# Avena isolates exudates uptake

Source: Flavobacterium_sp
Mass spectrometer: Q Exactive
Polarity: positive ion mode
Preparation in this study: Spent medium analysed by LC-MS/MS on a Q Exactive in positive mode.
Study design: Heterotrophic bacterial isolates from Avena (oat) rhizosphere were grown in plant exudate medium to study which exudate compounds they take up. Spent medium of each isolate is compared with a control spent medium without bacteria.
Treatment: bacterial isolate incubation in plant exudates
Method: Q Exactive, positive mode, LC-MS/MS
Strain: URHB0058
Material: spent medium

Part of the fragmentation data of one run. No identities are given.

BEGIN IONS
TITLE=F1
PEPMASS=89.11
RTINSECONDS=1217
70.066 66
71.069 4
72.045 48
72.082 100
END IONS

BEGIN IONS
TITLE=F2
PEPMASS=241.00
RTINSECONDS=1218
213.993 100
223.978 25
232.003 29
END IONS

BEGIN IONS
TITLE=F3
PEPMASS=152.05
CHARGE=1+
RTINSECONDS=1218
51.926 2
58.066 23
59.074 32
88.018 2
118.089 2
152.048 100
END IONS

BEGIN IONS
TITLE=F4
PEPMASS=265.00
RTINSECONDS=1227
78.082 3
156.139 4
212.828 3
219.175 4
223.978 41
241.988 100
256.003 29
259.090 3
265.004 96
END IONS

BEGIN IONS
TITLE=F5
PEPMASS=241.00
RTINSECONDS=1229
60.046 20
213.993 100
223.979 24
232.004 45
END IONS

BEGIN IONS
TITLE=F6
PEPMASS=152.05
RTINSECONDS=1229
53.036 2
58.066 30
59.074 38
87.893 2
100.076 3
136.842 3
152.048 100
END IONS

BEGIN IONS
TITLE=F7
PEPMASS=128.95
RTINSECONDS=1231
62.983 100
78.019 6
END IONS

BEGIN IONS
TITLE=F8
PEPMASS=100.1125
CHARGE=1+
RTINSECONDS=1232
55.055 37
56.966 5
59.061 100
83.086 74
100.113 29
END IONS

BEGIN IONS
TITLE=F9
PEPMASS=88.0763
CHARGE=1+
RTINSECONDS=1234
70.066 31
72.045 6
72.082 10
88.077 100
END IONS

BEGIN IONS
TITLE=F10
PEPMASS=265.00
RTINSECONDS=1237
125.010 3
126.956 3
133.886 4
223.977 36
241.988 100
256.004 27
265.004 81
END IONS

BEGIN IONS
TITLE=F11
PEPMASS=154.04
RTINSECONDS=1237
58.066 30
59.074 100
79.100 13
97.066 21
END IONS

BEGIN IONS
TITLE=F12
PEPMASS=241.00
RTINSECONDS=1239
54.049 4
60.046 4
125.870 5
132.071 5
213.993 11
223.977 9
232.004 21
237.281 6
241.004 100
END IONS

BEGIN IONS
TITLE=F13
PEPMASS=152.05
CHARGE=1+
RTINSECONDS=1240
54.947 2
58.066 29
59.074 33
89.061 2
152.048 100
END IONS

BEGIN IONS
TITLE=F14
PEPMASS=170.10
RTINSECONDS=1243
72.045 41
83.086 8
89.072 100
170.097 74
END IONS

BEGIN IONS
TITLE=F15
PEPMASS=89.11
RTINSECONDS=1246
70.066 65
71.069 6
72.045 61
72.082 100
END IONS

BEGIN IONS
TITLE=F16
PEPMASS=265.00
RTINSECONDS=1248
93.066 3
142.146 3
196.966 3
223.977 37
240.907 3
241.988 100
256.004 28
265.004 74
END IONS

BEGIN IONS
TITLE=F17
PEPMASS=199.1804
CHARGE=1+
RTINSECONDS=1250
59.919 2
69.071 11
72.045 3
74.097 100
100.076 23
111.117 13
122.095 2
175.985 4
199.180 22
END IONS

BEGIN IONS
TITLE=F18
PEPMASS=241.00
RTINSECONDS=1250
201.887 15
213.993 100
223.977 17
232.003 73
END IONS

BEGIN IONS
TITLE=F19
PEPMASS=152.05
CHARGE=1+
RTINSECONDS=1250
58.066 36
59.074 41
61.055 2
128.953 3
146.994 2
152.048 100
END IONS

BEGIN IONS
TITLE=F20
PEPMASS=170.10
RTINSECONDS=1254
72.045 43
88.007 5
89.072 100
125.162 5
170.096 74
END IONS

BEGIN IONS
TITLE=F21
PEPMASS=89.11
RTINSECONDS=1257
70.066 57
71.069 5
72.045 49
72.082 100
END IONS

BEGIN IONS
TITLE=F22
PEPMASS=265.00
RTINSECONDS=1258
223.978 30
241.988 100
256.004 22
265.004 65
END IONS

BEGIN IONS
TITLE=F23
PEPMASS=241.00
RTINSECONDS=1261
65.062 20
178.229 26
180.234 24
212.834 30
213.993 100
223.978 61
232.004 43
END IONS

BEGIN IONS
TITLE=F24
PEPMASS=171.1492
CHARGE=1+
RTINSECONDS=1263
72.045 47
83.086 5
89.072 100
171.150 79
END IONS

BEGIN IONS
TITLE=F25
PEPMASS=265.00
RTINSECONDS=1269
118.850 3
196.967 3
202.047 3
223.977 38
241.988 100
256.003 28
265.004 83
END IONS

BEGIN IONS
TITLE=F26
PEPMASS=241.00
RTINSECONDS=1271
119.112 5
213.993 21
223.978 9
232.003 26
241.004 100
END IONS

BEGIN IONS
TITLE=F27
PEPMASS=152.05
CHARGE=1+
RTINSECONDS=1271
55.985 2
58.066 28
59.074 33
61.002 2
134.060 2
138.101 2
152.048 100
END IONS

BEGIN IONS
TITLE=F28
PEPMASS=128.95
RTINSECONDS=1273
55.055 3
62.983 34
93.885 2
128.954 100
END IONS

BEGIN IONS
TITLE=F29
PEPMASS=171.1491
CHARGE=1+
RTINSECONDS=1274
72.045 57
83.086 5
89.072 100
171.150 95
END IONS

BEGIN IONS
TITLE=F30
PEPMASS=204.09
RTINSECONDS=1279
57.071 11
69.989 6
78.960 6
128.954 7
149.024 100
154.049 6
158.082 10
204.087 43
END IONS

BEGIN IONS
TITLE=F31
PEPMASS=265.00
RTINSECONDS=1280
223.977 42
241.988 100
256.003 18
265.004 68
END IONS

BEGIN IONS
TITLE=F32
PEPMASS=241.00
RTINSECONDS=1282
74.056 4
75.930 4
96.914 5
97.992 4
128.080 5
151.185 5
213.992 26
223.978 7
232.004 23
241.004 100
END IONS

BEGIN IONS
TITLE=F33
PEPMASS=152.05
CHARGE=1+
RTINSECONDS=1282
58.066 28
59.074 39
124.846 2
134.060 2
152.048 100
END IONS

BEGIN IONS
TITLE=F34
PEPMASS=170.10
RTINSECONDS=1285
72.045 58
83.086 9
89.072 100
89.887 4
170.097 77
END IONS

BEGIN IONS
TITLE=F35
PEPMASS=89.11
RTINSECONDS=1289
70.066 52
71.069 5
72.045 44
72.082 100
END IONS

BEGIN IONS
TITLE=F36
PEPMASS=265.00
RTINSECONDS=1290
73.941 3
79.872 2
173.200 3
223.977 49
241.988 100
256.004 24
265.004 96
END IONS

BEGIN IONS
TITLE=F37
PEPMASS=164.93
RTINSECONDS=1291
62.983 13
90.055 7
119.019 46
119.027 8
142.035 100
154.808 7
164.931 68
END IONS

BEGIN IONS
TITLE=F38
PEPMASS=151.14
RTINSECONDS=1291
58.066 23
59.074 27
87.100 3
88.107 100
89.061 5
89.110 3
134.112 36
END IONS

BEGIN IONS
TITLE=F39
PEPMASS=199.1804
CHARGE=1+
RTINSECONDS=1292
69.071 22
74.097 100
100.076 28
102.081 3
111.117 18
175.986 5
176.189 3
199.181 30
END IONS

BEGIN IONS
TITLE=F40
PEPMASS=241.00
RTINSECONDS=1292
135.861 21
145.117 20
213.993 100
215.139 22
232.004 46
END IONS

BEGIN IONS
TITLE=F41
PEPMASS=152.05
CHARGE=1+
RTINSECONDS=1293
58.066 24
59.074 30
70.953 2
88.107 100
89.110 4
134.060 2
134.112 36
135.116 3
152.048 100
END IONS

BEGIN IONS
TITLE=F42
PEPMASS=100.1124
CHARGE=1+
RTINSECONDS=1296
55.055 55
56.966 7
59.061 86
83.086 100
100.113 20
END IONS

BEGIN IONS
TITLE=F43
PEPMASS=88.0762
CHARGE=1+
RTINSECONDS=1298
56.051 3
70.066 29
72.045 5
72.082 9
88.076 100
END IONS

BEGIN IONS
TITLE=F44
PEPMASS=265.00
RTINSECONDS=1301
223.977 38
241.964 5
241.988 100
256.004 21
265.004 71
END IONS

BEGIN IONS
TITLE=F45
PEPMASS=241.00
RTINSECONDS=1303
55.927 4
212.829 6
213.993 32
223.978 13
232.003 28
241.004 100
END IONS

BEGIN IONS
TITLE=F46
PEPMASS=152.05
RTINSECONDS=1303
58.066 3
59.074 4
87.100 4
88.107 100
89.110 10
134.112 41
135.115 5
152.048 11
END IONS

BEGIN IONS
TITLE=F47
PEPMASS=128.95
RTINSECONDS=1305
55.055 4
62.983 38
84.082 63
88.064 4
128.954 100
END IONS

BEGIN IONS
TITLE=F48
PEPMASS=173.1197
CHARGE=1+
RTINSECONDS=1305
61.987 4
70.066 6
89.072 7
114.055 11
126.927 6
129.054 5
156.094 11
163.892 6
173.120 100
END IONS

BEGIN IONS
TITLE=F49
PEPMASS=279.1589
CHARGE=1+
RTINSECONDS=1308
57.071 11
71.086 5
149.023 100
167.034 11
END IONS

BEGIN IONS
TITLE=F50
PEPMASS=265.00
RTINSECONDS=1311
62.906 2
223.978 41
241.988 100
256.004 27
265.004 84
END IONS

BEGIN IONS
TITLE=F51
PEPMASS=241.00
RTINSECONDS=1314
61.934 19
182.212 22
213.993 86
223.977 82
232.004 100
END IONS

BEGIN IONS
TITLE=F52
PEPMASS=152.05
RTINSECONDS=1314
58.066 3
59.074 3
87.100 6
88.107 100
89.110 10
134.112 44
135.115 5
152.048 10
END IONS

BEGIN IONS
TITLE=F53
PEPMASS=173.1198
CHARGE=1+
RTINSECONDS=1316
70.066 11
89.071 7
103.043 5
114.056 8
173.120 100
END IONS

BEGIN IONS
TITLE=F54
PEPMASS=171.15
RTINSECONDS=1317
55.055 2
72.045 55
83.086 10
89.072 98
171.150 100
END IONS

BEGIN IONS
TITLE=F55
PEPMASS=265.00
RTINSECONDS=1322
223.977 38
241.988 100
256.003 23
265.004 71
END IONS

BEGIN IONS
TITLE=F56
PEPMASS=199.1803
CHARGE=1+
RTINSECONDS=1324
59.049 2
69.071 16
74.097 100
95.061 4
100.076 24
111.117 13
157.976 3
175.986 5
184.818 3
199.182 20
END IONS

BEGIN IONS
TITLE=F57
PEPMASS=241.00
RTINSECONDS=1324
165.011 6
213.993 28
223.978 21
232.003 29
241.004 100
END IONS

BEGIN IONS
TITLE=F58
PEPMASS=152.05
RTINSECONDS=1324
58.066 6
59.074 6
87.100 4
88.107 100
89.110 11
134.112 43
135.115 6
152.048 19
END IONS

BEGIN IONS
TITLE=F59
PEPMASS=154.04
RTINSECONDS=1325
58.066 85
59.074 100
80.035 20
104.106 19
124.918 19
END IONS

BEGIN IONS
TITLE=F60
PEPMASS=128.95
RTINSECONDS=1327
62.983 31
69.071 4
84.082 24
121.090 4
128.954 100
END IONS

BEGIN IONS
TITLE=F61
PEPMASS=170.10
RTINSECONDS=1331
72.045 55
83.087 6
89.072 100
170.097 84
END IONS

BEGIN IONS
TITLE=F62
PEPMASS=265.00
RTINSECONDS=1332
134.104 2
159.923 3
196.966 3
223.977 34
241.988 100
256.004 29
END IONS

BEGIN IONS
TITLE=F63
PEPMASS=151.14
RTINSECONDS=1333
58.066 5
59.074 6
87.101 6
88.107 100
89.110 3
134.112 45
135.115 2
151.138 7
END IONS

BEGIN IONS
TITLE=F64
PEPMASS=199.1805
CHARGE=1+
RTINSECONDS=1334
69.071 20
74.097 100
95.061 3
100.076 20
111.118 14
175.986 4
199.181 22
END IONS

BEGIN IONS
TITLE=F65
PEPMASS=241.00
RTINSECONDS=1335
131.985 20
208.983 21
212.833 22
213.993 100
232.003 25
END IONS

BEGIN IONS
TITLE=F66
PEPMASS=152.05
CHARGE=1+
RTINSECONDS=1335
58.066 12
59.074 16
87.100 6
88.107 100
89.110 10
134.112 44
135.115 6
152.048 45
END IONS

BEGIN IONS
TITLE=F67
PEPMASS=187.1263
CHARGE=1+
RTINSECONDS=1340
83.086 15
88.022 100
128.954 3
130.938 3
187.127 36
END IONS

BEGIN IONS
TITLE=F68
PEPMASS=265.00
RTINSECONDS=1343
90.919 2
223.977 35
238.185 2
241.988 100
256.004 28
265.004 83
END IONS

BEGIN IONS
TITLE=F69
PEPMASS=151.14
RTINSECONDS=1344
58.066 8
59.074 11
87.101 6
88.107 100
134.112 49
151.138 8
END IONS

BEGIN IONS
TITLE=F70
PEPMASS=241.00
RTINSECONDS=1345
60.045 15
120.105 20
213.993 100
223.978 25
232.004 75
END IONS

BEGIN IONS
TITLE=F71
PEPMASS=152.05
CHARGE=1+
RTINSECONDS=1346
58.066 21
59.074 33
87.100 3
88.107 100
89.110 11
134.112 45
152.048 77
END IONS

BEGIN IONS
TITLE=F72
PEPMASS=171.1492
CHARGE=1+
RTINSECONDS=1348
72.045 50
83.086 5
89.072 100
171.150 77
END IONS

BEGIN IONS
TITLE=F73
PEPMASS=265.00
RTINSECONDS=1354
155.978 3
223.977 25
237.996 3
241.988 100
256.004 26
END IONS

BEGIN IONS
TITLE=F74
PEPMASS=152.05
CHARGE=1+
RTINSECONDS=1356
58.066 26
59.074 37
82.873 2
88.107 81
89.110 3
134.112 38
135.116 3
152.048 100
END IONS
